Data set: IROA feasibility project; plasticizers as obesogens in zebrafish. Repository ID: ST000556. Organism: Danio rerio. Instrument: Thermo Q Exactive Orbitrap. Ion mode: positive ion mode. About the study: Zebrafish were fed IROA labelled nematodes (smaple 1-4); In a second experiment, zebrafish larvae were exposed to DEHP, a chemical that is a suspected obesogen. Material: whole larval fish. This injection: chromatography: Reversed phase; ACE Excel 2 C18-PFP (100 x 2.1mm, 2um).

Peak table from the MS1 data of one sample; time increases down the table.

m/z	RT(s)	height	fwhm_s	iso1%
271.046	50	6.6e4	3	-
200.076	50	5.9e4	3	-
128.042	50	5.5e4	3	-
281.070	50	4.6e4	2	-
138.052	50	3.6e5	2	6
524.147	50	1.8e5	3	41
223.074	50	1.3e5	2	-
177.039	50	9.2e4	2	21
589.130	50	7.9e4	4	19
148.113	50	4.1e4	3	-
221.112	50	1.8e5	2	9
280.051	50	1.7e5	3	19
298.113	50	1.4e5	2	6
109.029	50	1.2e5	3	-
264.076	50	8.6e4	3	37
487.164	50	8.6e4	3	28
321.053	50	6.4e4	3	-
274.061	50	6.0e4	4	-
644.236	51	7.9e4	2	33
112.050	51	6.5e4	3	-
146.520	51	4.5e4	3	-
257.074	51	1.2e5	1	-
360.150	51	9.3e4	2	23
129.102	51	8.6e4	2	-
482.184	51	7.7e4	2	18
559.094	51	5.1e4	3	-
99.044	51	4.9e4	4	-
168.065	51	4.8e4	3	-
280.096	51	8.0e4	2	-
211.551	51	7.8e4	3	27
196.081	51	5.3e4	1	-
148.096	51	5.1e4	3	-
248.124	52	2.8e5	2	9
200.043	52	1.2e5	2	21
129.066	52	6.8e4	3	-
658.225	52	5.4e4	1	-
191.038	52	5.2e4	2	-
496.175	52	4.7e4	1	-
120.076	52	4.4e4	3	-
204.086	52	1.4e5	3	13
